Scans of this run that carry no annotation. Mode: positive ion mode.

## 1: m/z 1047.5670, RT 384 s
- ABUNDANT (>50%): 502.2918
- LESS ABUNDANT (15-50%): 184.0720, 361.2766, 503.2965, 544.3501
- LOW ABUNDANCE (<15%): 126.0574, 244.0913, 287.2361, 362.2752, 385.2749, 441.2430, 484.2827, 485.2820, 502.2157, 504.3051, 520.3418, 524.2724, 525.2800, 526.2939, 545.3397, 546.2769

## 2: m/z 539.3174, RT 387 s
- ABUNDANT (>50%): 104.1068, 483.2498
- LESS ABUNDANT (15-50%): 184.0725, 502.3252
- LOW ABUNDANCE (<15%): 86.0980, 105.1092, 146.9803, 240.0904, 337.2726, 473.2054, 484.2512, 502.2752, 503.3457, 539.3102

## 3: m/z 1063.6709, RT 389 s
- ABUNDANT (>50%): 520.3397, 544.3425
- LESS ABUNDANT (15-50%): 104.1061, 184.0745, 521.3417, 542.3207, 545.3482, 1063.6740
- LOW ABUNDANCE (<15%): 126.0538, 140.0704, 168.0398, 185.0668, 197.0489, 204.0886, 205.0928, 227.0574, 239.1196, 483.2497, 520.1312, 520.2823, 521.2300, 522.3610, 526.3252, 543.3303, 544.2817, 546.3433, 546.3807, 567.3489

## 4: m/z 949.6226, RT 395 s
- ABUNDANT (>50%): 184.0737, 496.3413
- LESS ABUNDANT (15-50%): 497.3413
- LOW ABUNDANCE (<15%): 184.0380, 185.0754

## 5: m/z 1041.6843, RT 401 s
- ABUNDANT (>50%): 496.3421, 546.3581
- LESS ABUNDANT (15-50%): 497.3439, 547.3574, 1041.6937
- LOW ABUNDANCE (<15%): 104.1060, 184.0734, 478.3296, 498.3474, 510.3608, 548.3637

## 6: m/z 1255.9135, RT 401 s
- ABUNDANT (>50%): 496.3381
- LESS ABUNDANT (15-50%): 104.1053, 184.0740, 497.3449, 760.5820, 991.6686, 1252.9022, 1255.9296
- LOW ABUNDANCE (<15%): 185.0682, 498.3520, 510.3554, 600.4469, 756.5400, 757.5478, 758.5557, 761.5759, 859.6419, 992.6788, 993.6855, 994.6945, 1013.6574, 1251.8741

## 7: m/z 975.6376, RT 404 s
- ABUNDANT (>50%): 496.3414
- LESS ABUNDANT (15-50%): 497.3370
- LOW ABUNDANCE (<15%): 86.0963, 104.0954, 144.0626, 159.0927, 184.0719, 258.1217, 496.2281, 518.3483, 629.3513

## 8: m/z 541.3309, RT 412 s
- ABUNDANT (>50%): 104.1073, 485.2586
- LESS ABUNDANT (15-50%): 184.0718
- LOW ABUNDANCE (<15%): 86.0993, 105.1093, 143.0706, 190.0394, 210.0851, 240.0912, 339.2936, 342.3069, 362.2864, 397.2930, 432.1252, 485.1724, 486.2648, 502.8041

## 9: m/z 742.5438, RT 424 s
- ABUNDANT (>50%): 184.0740
- LESS ABUNDANT (15-50%): 601.5229, 602.5242
- LOW ABUNDANCE (<15%): 121.1046, 149.1352, 165.1582, 183.1517, 184.0065, 185.0802, 189.1109, 193.1574, 204.0450, 258.1702, 263.2532, 290.1042, 339.2877, 341.3033, 479.3606

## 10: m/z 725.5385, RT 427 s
- ABUNDANT (>50%): 184.0743
- LESS ABUNDANT (15-50%): 361.2707, 364.2639
- LOW ABUNDANCE (<15%): 91.0549, 107.0846, 131.0927, 137.1273, 157.1023, 179.1488, 199.1328, 215.1423, 269.2329, 353.0016, 506.3671, 525.2927, 542.4858, 723.4186, 723.4631, 725.5348

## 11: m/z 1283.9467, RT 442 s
- ABUNDANT (>50%): 184.0738, 524.3701, 1283.9423
- LESS ABUNDANT (15-50%): 525.3751, 756.5405, 760.5836, 761.5920, 1279.9019, 1280.9060
- LOW ABUNDANCE (<15%): 104.1087, 184.0519, 526.3768, 546.3383, 547.3472, 757.5728, 758.5528, 760.4988, 762.6046, 1281.9166

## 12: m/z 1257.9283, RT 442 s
- ABUNDANT (>50%): 524.3699, 734.5676, 1257.9442
- LESS ABUNDANT (15-50%): 184.0751, 525.3700, 735.5674
- LOW ABUNDANCE (<15%): 86.0995, 104.1083, 184.0350, 185.0695, 506.3506, 525.2844, 526.3793, 527.2966, 546.3657, 547.3356, 736.5731, 837.6100, 837.6745

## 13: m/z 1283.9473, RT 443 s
- ABUNDANT (>50%): 184.0713, 524.3665, 1283.9517
- LESS ABUNDANT (15-50%): 525.3702, 757.5555, 760.5795
- LOW ABUNDANCE (<15%): 104.1054, 525.3198, 526.3666, 546.3412, 547.3375, 678.3873, 734.5766, 756.5747, 761.5802, 762.5837, 763.5870, 863.6749, 1069.7261, 1279.9204, 1280.8433, 1280.9320, 1281.8960

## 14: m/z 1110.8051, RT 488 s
- ABUNDANT (>50%): 782.5674
- LESS ABUNDANT (15-50%): 783.5675, 784.5670
- LOW ABUNDANCE (<15%): 146.9834, 506.3186, 723.5029, 724.4904, 779.5311, 782.4826

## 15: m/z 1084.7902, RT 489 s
- ABUNDANT (>50%): 756.5500
- LESS ABUNDANT (15-50%): 757.5497
- LOW ABUNDANCE (<15%): 293.9810, 387.1708, 552.5201, 697.4791, 756.4463, 757.4630, 758.5800, 759.5588

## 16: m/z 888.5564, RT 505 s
- ABUNDANT (>50%): 184.0732
- LOW ABUNDANCE (<15%): 123.1161, 135.0809, 146.9824, 157.1038, 185.0762, 212.9532, 267.1390, 269.1825, 283.9979, 323.0129, 325.1328, 447.0475, 645.4850, 756.5505, 830.4938, 872.5518

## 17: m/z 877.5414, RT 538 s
- ABUNDANT (>50%): 184.0729
- LESS ABUNDANT (15-50%): 268.0036
- LOW ABUNDANCE (<15%): 185.0719, 187.1180, 229.1529, 266.0111, 268.9753, 269.0047, 275.9662, 283.9935, 285.0045, 285.9943, 295.9739, 305.9738, 313.1831, 322.0205, 323.0092, 341.3065, 577.5221, 578.5276, 874.5602

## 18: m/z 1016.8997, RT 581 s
- ABUNDANT (>50%): 369.3512
- LESS ABUNDANT (15-50%): 293.2123, 370.3506
- LOW ABUNDANCE (<15%): 112.0380, 112.1229, 147.1151, 161.1285, 175.1393, 189.1608, 216.1794, 230.1998, 233.2266, 243.2078, 247.2513, 287.2791, 293.1689, 311.2255, 371.3472, 527.0601, 659.4326

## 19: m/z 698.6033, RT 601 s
- ABUNDANT (>50%): 184.0720, 369.3504
- LESS ABUNDANT (15-50%): 147.1179, 149.1317, 161.1307, 333.2057, 370.3619
- LOW ABUNDANCE (<15%): 121.0992, 133.0940, 135.1145, 165.1641, 175.1465, 189.1644, 203.1854, 205.1973, 215.1786, 217.1935, 219.2125, 229.1885, 233.2252, 243.2078, 257.2222, 259.2392, 261.2625, 293.2166, 299.2701, 369.3016, 371.3618

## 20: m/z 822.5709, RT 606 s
- ABUNDANT (>50%): 184.0734
- LOW ABUNDANCE (<15%): 104.1086, 185.0598, 185.0891, 219.1161, 284.0024, 285.0128, 302.0270, 305.9756, 339.2925, 350.9121, 408.0868, 502.5196, 637.4722, 639.5128

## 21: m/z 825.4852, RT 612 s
- ABUNDANT (>50%): 184.0722
- LESS ABUNDANT (15-50%): 305.9839
- LOW ABUNDANCE (<15%): 86.0984, 146.9804, 161.1290, 179.1417, 369.3437, 479.3783, 534.4261, 645.4841, 741.3624, 769.4752

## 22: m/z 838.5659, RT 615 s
- ABUNDANT (>50%): 184.0726
- LOW ABUNDANCE (<15%): 86.0937, 98.9863, 120.9653, 185.0786, 186.0767, 268.0074, 284.0016, 300.7064, 493.3711, 556.3334, 649.5288, 651.5399, 652.5277, 653.5039, 656.4911, 779.4666, 836.4817, 836.6279, 838.5712

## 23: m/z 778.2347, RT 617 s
- ABUNDANT (>50%): 184.0749
- LESS ABUNDANT (15-50%): 355.0685, 371.1015
- LOW ABUNDANCE (<15%): 146.9769, 185.0759, 185.1391, 186.0739, 195.1483, 223.0638, 227.0372, 281.0628, 285.0061, 294.3197, 299.0625, 341.0262, 356.0691, 357.0771, 359.0246, 372.0994, 389.3061, 390.3276, 392.2889, 431.0826, 617.5334, 639.5043, 719.4500, 721.4717, 723.4908

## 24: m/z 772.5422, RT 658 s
- ABUNDANT (>50%): 184.0733
- LOW ABUNDANCE (<15%): 86.0970, 135.1159, 185.0775, 186.9973, 194.9713, 195.0070, 213.0115, 214.9865, 231.0137, 247.0093, 341.2004, 341.3018, 359.0285, 429.0984, 591.4691, 770.6572

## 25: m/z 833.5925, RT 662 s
- ABUNDANT (>50%): 184.0726
- LESS ABUNDANT (15-50%): 146.9825
- LOW ABUNDANCE (<15%): 86.0962, 98.9796, 104.1100, 185.0739, 355.0697, 369.3585, 645.4899, 650.5089, 652.5467, 652.6263, 776.5428, 833.5852

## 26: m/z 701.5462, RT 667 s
- ABUNDANT (>50%): 184.0729, 333.2064
- LESS ABUNDANT (15-50%): 701.5422
- LOW ABUNDANCE (<15%): 80.9448, 123.1167, 125.0024, 137.1333, 167.0561, 173.1364, 185.0647, 204.1551, 207.2130, 333.1335, 334.2069, 335.2217, 369.3473

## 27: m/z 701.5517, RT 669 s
- ABUNDANT (>50%): 184.0726, 333.2030
- LOW ABUNDANCE (<15%): 124.9973, 151.1001, 185.0767, 260.2407, 315.1877, 317.1627, 318.2157, 334.2045, 335.2178, 356.0508, 359.0435, 369.3520

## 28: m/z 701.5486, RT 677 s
- ABUNDANT (>50%): 333.2034
- LESS ABUNDANT (15-50%): 184.0736, 334.2085, 701.5505
- LOW ABUNDANCE (<15%): 335.2089

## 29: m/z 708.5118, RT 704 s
- ABUNDANT (>50%): 495.2643, 551.3264, 552.3318, 607.3889, 608.3907, 663.4537
- LESS ABUNDANT (15-50%): 439.2068, 496.2653, 664.4529
- LOW ABUNDANCE (<15%): 98.9833, 184.0732, 360.0408, 383.1347, 440.1996, 495.2091, 496.2006, 553.3481, 608.2690, 609.4022, 664.3768, 665.4672, 708.5162

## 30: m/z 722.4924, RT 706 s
- ABUNDANT (>50%): 495.2633, 551.3259, 607.3917, 685.4345
- LESS ABUNDANT (15-50%): 496.2653, 552.3337, 608.3934, 663.4611, 664.4544
- LOW ABUNDANCE (<15%): 146.9808, 336.2154, 433.5144, 439.2067, 542.5101, 551.2218, 551.2615, 553.3113, 553.3503, 609.3046, 609.3993, 665.4550, 666.4886

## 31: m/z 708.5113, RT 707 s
- ABUNDANT (>50%): 495.2645, 551.3267, 607.3903
- LESS ABUNDANT (15-50%): 496.2668, 552.3319, 608.3944, 663.4550, 664.4623
- LOW ABUNDANCE (<15%): 439.2041, 440.2098, 553.3351, 609.3953, 665.4552

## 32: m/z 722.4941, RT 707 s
- ABUNDANT (>50%): 495.2641, 551.3297, 607.3900, 663.4510, 685.4390
- LESS ABUNDANT (15-50%): 439.2074, 496.2709, 552.3303, 608.3940, 664.4546
- LOW ABUNDANCE (<15%): 440.2073, 497.2889, 553.3304, 609.4013, 665.4596, 686.4306

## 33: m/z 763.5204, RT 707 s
- ABUNDANT (>50%): 101.0704, 184.0722
- LESS ABUNDANT (15-50%): 185.0756
- LOW ABUNDANCE (<15%): 50.9129, 97.0740, 98.0931, 98.9864, 100.1116, 102.1207, 103.0757, 104.1113, 120.9664, 164.0130, 318.9578, 334.2162, 391.2086, 551.3162, 552.3396, 663.4443, 664.4677, 761.5459

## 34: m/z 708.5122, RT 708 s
- ABUNDANT (>50%): 495.2666, 551.3285, 607.3909, 663.4552
- LESS ABUNDANT (15-50%): 496.2685, 552.3333, 608.3945, 664.4620
- LOW ABUNDANCE (<15%): 439.2027, 440.2038, 497.2677, 551.2298, 553.3351, 609.3925, 665.4609

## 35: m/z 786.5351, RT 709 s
- ABUNDANT (>50%): 124.0871
- LESS ABUNDANT (15-50%): 184.0728, 551.3245, 607.3965, 663.4545
- LOW ABUNDANCE (<15%): 122.0980, 123.0946, 125.0722, 125.0885, 185.0726, 495.2664, 551.2787, 552.3309, 608.3946, 664.4617

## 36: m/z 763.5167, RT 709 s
- ABUNDANT (>50%): 101.0712, 184.0733
- LOW ABUNDANCE (<15%): 95.0866, 97.0622, 98.0689, 98.0940, 100.0745, 101.0278, 102.0743, 102.1292, 125.0047, 185.0751, 187.0880, 496.2815, 607.3954, 761.5779

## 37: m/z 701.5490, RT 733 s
- ABUNDANT (>50%): 184.0741, 333.2039, 701.5478
- LESS ABUNDANT (15-50%): 315.1895, 334.2000
- LOW ABUNDANCE (<15%): 195.1009, 233.1168, 316.1949, 331.1898, 335.2238, 356.0759, 370.3564, 405.2232, 413.2790, 639.4915, 684.5217, 699.5244

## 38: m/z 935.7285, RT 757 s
- ABUNDANT (>50%): 935.7300
- LESS ABUNDANT (15-50%): 333.2100, 877.7136, 878.7280
- LOW ABUNDANCE (<15%): 198.8540, 211.0327, 305.9837, 320.2290, 603.5341, 615.4882, 632.5024, 699.4882, 719.5678, 741.5355, 782.5770, 809.5808, 818.6216, 851.7141, 852.7079, 875.7146, 876.7443, 881.7513, 882.7557, 932.7247, 932.7630, 932.8080, 933.7119, 933.7863

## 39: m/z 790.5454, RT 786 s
- ABUNDANT (>50%): 184.0719
- LOW ABUNDANCE (<15%): 120.9689, 164.0085, 185.0797, 790.5391

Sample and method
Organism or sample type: Mus musculus
Instrument: maXis
Study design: Blood samples from antibiotic-treated mice were profiled by mass spectrometry.
Method: maXis qTOF
Material: blood
Study: Antibiotic Mice blood 2.11.19
